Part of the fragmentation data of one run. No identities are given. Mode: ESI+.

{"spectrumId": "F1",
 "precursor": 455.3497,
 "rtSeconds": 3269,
 "ms2": [[209.165, 23], [210.149, 5], [210.168, 24], [211.152, 5], [226.191, 7], [227.195, 7], [336.228, 7], [337.232, 20], [338.234, 5], [418.326, 6], [427.056, 4], [427.092, 5], [436.336, 100], [437.339, 60]]}

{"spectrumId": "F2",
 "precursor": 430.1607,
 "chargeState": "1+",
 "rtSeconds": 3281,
 "ms2": [[146.927, 4], [153.196, 4], [190.882, 5], [208.953, 8], [253.206, 4], [292.316, 4], [311.296, 5], [318.922, 20], [319.926, 6], [320.919, 37], [322.012, 7], [341.019, 5], [342.018, 7], [362.107, 4], [368.076, 12], [385.103, 100], [402.061, 17], [412.010, 4], [412.045, 22], [412.131, 11], [412.272, 5], [413.058, 22], [413.075, 25]]}

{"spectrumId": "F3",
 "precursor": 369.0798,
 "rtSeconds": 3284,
 "ms2": [[210.149, 4], [337.212, 48], [350.066, 100], [351.069, 91]]}

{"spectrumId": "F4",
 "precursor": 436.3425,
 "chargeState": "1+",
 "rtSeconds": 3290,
 "ms2": [[209.165, 25], [210.149, 20], [210.168, 8], [211.152, 6], [226.191, 51], [227.195, 18], [228.159, 5], [335.244, 5], [336.228, 100], [337.232, 57], [417.322, 30], [418.326, 27]]}

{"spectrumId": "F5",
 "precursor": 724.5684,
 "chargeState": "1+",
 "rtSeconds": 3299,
 "ms2": [[258.987, 5], [279.177, 5], [314.803, 5], [329.996, 5], [349.079, 6], [373.759, 5], [443.079, 6], [451.278, 7], [505.102, 27], [506.106, 47], [523.113, 58], [524.117, 100], [529.737, 5], [618.839, 5], [674.614, 6], [679.409, 9], [691.823, 5], [706.107, 10], [707.092, 11], [717.625, 5], [719.998, 7]]}

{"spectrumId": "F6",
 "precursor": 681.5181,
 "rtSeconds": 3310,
 "ms2": [[209.165, 7], [336.228, 9], [337.232, 10], [435.333, 18], [436.337, 35], [437.340, 5], [453.363, 7], [454.346, 5], [563.399, 5], [644.495, 5], [662.505, 100], [663.508, 41]]}

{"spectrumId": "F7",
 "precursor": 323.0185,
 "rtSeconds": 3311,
 "ms2": [[251.034, 8], [295.024, 10], [304.024, 100], [305.028, 37], [323.019, 9]]}

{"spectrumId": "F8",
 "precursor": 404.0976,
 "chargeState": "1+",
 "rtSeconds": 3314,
 "ms2": [[285.206, 9], [339.218, 18], [340.220, 7], [359.059, 9], [369.238, 10], [370.242, 15], [371.244, 100], [372.247, 51], [373.092, 7], [386.084, 7], [388.114, 8]]}

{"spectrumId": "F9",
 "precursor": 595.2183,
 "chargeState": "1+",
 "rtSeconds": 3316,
 "ms2": [[502.103, 20], [505.103, 23], [550.161, 100], [577.151, 4]]}

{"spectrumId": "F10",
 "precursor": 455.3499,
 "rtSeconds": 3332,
 "ms2": [[209.165, 24], [210.149, 5], [210.168, 24], [211.152, 5], [226.191, 8], [227.195, 8], [336.228, 8], [337.232, 20], [338.234, 7], [418.326, 6], [436.337, 100], [437.339, 73]]}

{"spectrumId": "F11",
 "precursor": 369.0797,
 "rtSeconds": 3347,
 "ms2": [[210.149, 8], [228.159, 4], [242.175, 6], [337.212, 93], [350.066, 88], [351.069, 100]]}

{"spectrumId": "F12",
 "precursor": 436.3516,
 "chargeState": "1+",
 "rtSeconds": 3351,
 "ms2": [[209.165, 27], [210.149, 22], [210.168, 9], [211.152, 7], [226.191, 53], [227.195, 23], [228.160, 4], [335.245, 5], [336.228, 100], [337.232, 76], [417.322, 32], [418.326, 34]]}

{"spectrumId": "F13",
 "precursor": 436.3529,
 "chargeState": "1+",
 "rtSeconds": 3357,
 "ms2": [[167.004, 4], [209.164, 15], [210.149, 13], [210.168, 17], [211.152, 13], [226.191, 41], [227.195, 45], [228.199, 14], [229.163, 5], [327.284, 5], [335.244, 4], [336.228, 42], [337.232, 100], [338.234, 69], [392.300, 26], [410.077, 8], [418.325, 33], [419.328, 30]]}

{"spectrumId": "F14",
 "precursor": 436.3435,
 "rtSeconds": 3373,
 "ms2": [[209.165, 25], [210.149, 21], [210.168, 9], [211.152, 6], [226.191, 52], [227.195, 19], [228.160, 4], [335.244, 5], [336.228, 100], [337.232, 66], [417.322, 32], [418.326, 31]]}

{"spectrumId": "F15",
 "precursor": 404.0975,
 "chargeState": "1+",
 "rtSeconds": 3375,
 "ms2": [[138.096, 7], [141.942, 6], [165.044, 7], [172.031, 6], [179.848, 8], [183.876, 7], [191.209, 5], [213.148, 7], [242.874, 7], [254.905, 8], [286.128, 7], [307.026, 6], [334.764, 7], [339.219, 11], [340.222, 9], [341.195, 10], [359.059, 20], [359.205, 8], [370.243, 11], [371.245, 100], [372.247, 62], [376.296, 8], [386.066, 6], [386.088, 12]]}

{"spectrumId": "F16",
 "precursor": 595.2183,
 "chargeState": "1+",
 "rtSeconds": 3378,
 "ms2": [[502.103, 20], [505.103, 24], [550.161, 100], [577.152, 5]]}

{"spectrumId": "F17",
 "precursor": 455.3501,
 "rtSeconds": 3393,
 "ms2": [[209.165, 22], [210.149, 5], [210.168, 24], [211.152, 4], [226.191, 7], [227.195, 7], [336.228, 6], [337.232, 20], [338.234, 6], [418.326, 6], [436.336, 100], [437.339, 77]]}

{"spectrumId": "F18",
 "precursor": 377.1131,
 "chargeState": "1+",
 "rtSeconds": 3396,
 "ms2": [[321.051, 14], [331.071, 20], [349.082, 100]]}

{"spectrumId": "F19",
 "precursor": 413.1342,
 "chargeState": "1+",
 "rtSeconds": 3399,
 "ms2": [[105.070, 4], [129.055, 6], [145.101, 19], [173.096, 12], [233.117, 14], [249.112, 100], [305.116, 5], [306.076, 14], [323.080, 4], [324.086, 5], [341.092, 8], [368.077, 6], [369.080, 42], [369.170, 96], [378.116, 6], [395.066, 75], [396.070, 49], [396.127, 40], [397.072, 5], [404.784, 6]]}

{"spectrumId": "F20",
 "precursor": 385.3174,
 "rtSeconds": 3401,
 "ms2": [[175.003, 4], [202.050, 4], [350.065, 5], [367.092, 8], [368.077, 100]]}

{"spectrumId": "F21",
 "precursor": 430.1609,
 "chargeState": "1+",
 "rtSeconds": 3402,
 "ms2": [[109.100, 4], [112.139, 4], [162.931, 4], [187.219, 6], [195.062, 4], [208.903, 4], [210.950, 4], [213.028, 5], [250.300, 4], [267.022, 6], [300.150, 4], [311.296, 7], [316.343, 5], [320.919, 12], [325.810, 5], [327.216, 14], [349.204, 5], [367.211, 8], [368.075, 9], [370.242, 6], [385.103, 100], [402.059, 12], [402.892, 5], [410.242, 5], [412.048, 8], [412.063, 10], [412.130, 8], [413.076, 32]]}

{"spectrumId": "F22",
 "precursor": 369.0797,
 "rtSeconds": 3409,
 "ms2": [[210.149, 9], [242.175, 5], [337.212, 92], [350.066, 72], [351.069, 100]]}

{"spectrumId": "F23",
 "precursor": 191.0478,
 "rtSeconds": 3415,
 "ms2": [[66.049, 5], [90.980, 5], [116.987, 7], [116.996, 8], [119.011, 10], [129.959, 11], [144.982, 10], [145.027, 22], [145.990, 93], [153.960, 5], [154.805, 5], [163.037, 12], [163.050, 10], [175.049, 100], [175.915, 5]]}

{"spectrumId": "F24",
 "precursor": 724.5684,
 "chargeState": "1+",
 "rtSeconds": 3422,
 "ms2": [[505.102, 14], [506.107, 41], [523.114, 42], [524.117, 100], [653.120, 4], [678.115, 8], [679.407, 6], [696.118, 6], [706.111, 5], [720.000, 4]]}

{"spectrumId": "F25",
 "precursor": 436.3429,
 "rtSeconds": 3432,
 "ms2": [[209.165, 27], [210.149, 21], [210.168, 9], [211.152, 7], [226.191, 56], [227.195, 21], [228.159, 5], [335.244, 5], [336.228, 100], [337.232, 74], [417.322, 26], [418.326, 36]]}

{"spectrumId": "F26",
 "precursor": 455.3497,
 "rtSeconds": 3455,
 "ms2": [[209.165, 23], [210.149, 5], [210.168, 23], [211.152, 6], [226.191, 7], [227.195, 8], [336.228, 7], [337.232, 21], [338.234, 6], [418.326, 6], [435.333, 5], [436.336, 94], [437.339, 100]]}

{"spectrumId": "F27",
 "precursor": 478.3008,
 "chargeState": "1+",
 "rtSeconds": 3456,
 "ms2": [[245.138, 12], [362.271, 4], [385.054, 9], [385.119, 11], [397.221, 9], [415.233, 100], [423.062, 5], [451.093, 26], [460.103, 5], [460.390, 6]]}

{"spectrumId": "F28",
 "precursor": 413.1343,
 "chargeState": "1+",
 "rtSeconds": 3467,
 "ms2": [[145.101, 8], [173.097, 5], [175.003, 4], [233.117, 8], [249.112, 45], [305.116, 4], [306.076, 100], [324.085, 7], [341.093, 5], [342.095, 5], [368.076, 5], [369.080, 36], [369.169, 41], [378.116, 5], [385.083, 5], [385.167, 5], [395.066, 58], [396.070, 86], [396.127, 42], [396.420, 5], [397.071, 7], [413.134, 5]]}

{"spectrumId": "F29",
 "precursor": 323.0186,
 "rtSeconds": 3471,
 "ms2": [[251.034, 12], [295.024, 15], [304.024, 100], [305.027, 31], [323.019, 11]]}

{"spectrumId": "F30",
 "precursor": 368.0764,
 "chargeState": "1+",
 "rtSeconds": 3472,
 "ms2": [[210.149, 6], [337.212, 64], [350.066, 100], [351.069, 97]]}

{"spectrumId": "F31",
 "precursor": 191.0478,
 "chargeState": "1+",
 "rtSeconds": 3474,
 "ms2": [[116.996, 11], [119.011, 7], [120.024, 8], [129.959, 8], [144.982, 9], [145.027, 16], [145.990, 100], [147.042, 4], [163.037, 10], [164.001, 5], [175.049, 69]]}

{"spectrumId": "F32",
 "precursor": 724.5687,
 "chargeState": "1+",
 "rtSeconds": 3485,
 "ms2": [[350.066, 5], [505.102, 13], [506.106, 34], [523.113, 41], [524.117, 100], [653.125, 7], [678.119, 6], [682.597, 4], [689.084, 4], [696.130, 7], [706.152, 9], [706.200, 4], [720.004, 5]]}

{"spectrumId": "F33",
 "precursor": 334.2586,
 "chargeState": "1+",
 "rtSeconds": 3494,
 "ms2": [[120.023, 10], [198.061, 4], [262.050, 4], [271.191, 6], [278.081, 5], [289.201, 100], [306.025, 4], [306.076, 6]]}

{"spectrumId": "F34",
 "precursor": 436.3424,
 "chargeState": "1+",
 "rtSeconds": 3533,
 "ms2": [[209.165, 25], [210.149, 18], [210.168, 7], [211.152, 6], [226.191, 50], [227.195, 18], [228.159, 5], [335.244, 6], [336.228, 100], [337.232, 58], [417.322, 30], [418.326, 25]]}

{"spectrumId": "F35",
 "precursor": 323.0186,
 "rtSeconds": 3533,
 "ms2": [[251.034, 11], [295.024, 15], [304.024, 100], [305.028, 25], [323.019, 13]]}

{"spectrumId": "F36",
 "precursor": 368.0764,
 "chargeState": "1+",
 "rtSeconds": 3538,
 "ms2": [[337.212, 30], [350.066, 100], [351.069, 93]]}

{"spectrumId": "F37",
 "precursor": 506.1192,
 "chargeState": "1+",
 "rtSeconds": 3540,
 "ms2": [[306.077, 8], [313.166, 6], [384.051, 25], [385.054, 11], [396.137, 5], [397.143, 18], [398.068, 5], [398.151, 12], [411.099, 9], [412.047, 100], [412.102, 42], [412.132, 7], [413.050, 47], [461.115, 16], [477.194, 5], [487.094, 57], [488.098, 26]]}

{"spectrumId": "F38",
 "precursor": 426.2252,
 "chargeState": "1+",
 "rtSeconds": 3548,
 "ms2": [[141.091, 11], [175.052, 4], [177.068, 6], [379.304, 9], [380.055, 5], [380.309, 100], [381.311, 36], [397.080, 10], [398.066, 11], [417.097, 4]]}

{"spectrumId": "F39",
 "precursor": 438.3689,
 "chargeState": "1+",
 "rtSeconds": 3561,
 "ms2": [[202.050, 18], [265.061, 4], [366.088, 8], [393.311, 12], [394.082, 12], [394.140, 23], [394.315, 100], [395.067, 8], [411.099, 7], [412.072, 13], [412.095, 72], [413.085, 7], [422.114, 66], [422.172, 12]]}

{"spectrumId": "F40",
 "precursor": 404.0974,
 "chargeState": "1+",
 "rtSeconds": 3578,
 "ms2": [[231.860, 4], [322.779, 4], [339.218, 18], [340.220, 7], [341.196, 6], [341.232, 6], [342.111, 4], [359.058, 11], [369.238, 5], [370.241, 9], [371.244, 100], [372.247, 51], [373.092, 25], [374.094, 6], [385.262, 6], [386.067, 12], [386.081, 11], [388.115, 45], [389.119, 15]]}

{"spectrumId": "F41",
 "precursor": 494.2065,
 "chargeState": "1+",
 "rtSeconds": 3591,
 "ms2": [[393.087, 14], [449.099, 39], [449.150, 100]]}

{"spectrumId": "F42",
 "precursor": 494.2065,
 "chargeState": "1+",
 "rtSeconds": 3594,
 "ms2": [[184.175, 4], [287.726, 4], [434.495, 4], [441.235, 5], [450.025, 9], [450.081, 17], [450.153, 33], [459.100, 5], [467.051, 14], [468.034, 29], [476.128, 5], [477.071, 12], [477.109, 100]]}

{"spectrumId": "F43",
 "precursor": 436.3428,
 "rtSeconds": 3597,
 "ms2": [[209.165, 27], [210.149, 23], [210.168, 10], [211.152, 7], [226.191, 52], [227.195, 23], [228.159, 5], [326.280, 5], [335.244, 6], [336.228, 100], [337.232, 76], [417.322, 30], [418.326, 34]]}

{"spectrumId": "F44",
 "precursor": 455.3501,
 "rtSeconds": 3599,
 "ms2": [[209.165, 22], [210.149, 5], [210.168, 23], [211.152, 5], [226.191, 6], [227.195, 7], [336.228, 7], [337.232, 19], [338.234, 5], [418.326, 6], [427.056, 5], [427.092, 4], [436.337, 100], [437.339, 57]]}

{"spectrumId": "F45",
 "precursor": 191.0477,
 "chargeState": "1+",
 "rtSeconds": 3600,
 "ms2": [[65.921, 8], [98.894, 8], [116.996, 17], [120.024, 34], [129.959, 18], [135.080, 46], [139.051, 9], [144.982, 15], [145.027, 20], [145.990, 100], [148.040, 14], [163.037, 15], [163.050, 24], [164.050, 12], [164.883, 11], [173.096, 34], [174.019, 11], [175.049, 94], [182.120, 9]]}

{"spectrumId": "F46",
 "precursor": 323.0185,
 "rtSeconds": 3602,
 "ms2": [[251.034, 15], [295.024, 19], [304.024, 100], [305.028, 24], [323.019, 20]]}

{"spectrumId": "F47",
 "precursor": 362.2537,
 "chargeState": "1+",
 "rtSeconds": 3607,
 "ms2": [[117.995, 4], [120.024, 5], [129.885, 4], [165.030, 5], [165.074, 4], [184.144, 5], [201.102, 8], [202.104, 5], [227.861, 5], [239.889, 9], [269.242, 6], [273.115, 5], [300.189, 60], [317.196, 12], [318.199, 100], [335.102, 13], [336.050, 24], [348.009, 5], [354.274, 17]]}

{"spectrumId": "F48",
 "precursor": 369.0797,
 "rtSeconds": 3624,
 "ms2": [[210.149, 7], [242.175, 4], [337.212, 77], [350.066, 93], [351.069, 100]]}

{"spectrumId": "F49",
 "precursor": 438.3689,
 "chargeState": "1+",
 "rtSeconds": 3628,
 "ms2": [[202.050, 15], [265.061, 6], [366.087, 6], [393.311, 10], [394.083, 9], [394.140, 20], [394.315, 100], [395.066, 7], [411.099, 6], [412.071, 11], [412.095, 64], [413.085, 6], [422.114, 57], [422.171, 10]]}

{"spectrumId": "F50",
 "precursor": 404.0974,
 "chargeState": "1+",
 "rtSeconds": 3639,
 "ms2": [[342.110, 6], [343.113, 6], [355.081, 5], [356.085, 4], [372.247, 9], [373.092, 59], [374.095, 44], [388.115, 100], [389.119, 77]]}

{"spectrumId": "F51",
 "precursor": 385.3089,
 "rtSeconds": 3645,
 "ms2": [[202.050, 6], [324.326, 6], [334.726, 4], [350.065, 5], [357.059, 5], [367.092, 12], [368.077, 100], [372.075, 10]]}

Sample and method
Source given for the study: environmental samples
MS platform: LTQ Orbitrap Velos Pro
Preparation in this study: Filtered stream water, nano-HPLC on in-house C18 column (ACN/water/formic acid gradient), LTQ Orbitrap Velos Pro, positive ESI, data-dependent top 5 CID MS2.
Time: day 14
Material: stream water
Microcosm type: biotic
Health: hydraulic fracturing unimpacted
Treatment: DBNPA biocide
Setting: East Elk stream
Study: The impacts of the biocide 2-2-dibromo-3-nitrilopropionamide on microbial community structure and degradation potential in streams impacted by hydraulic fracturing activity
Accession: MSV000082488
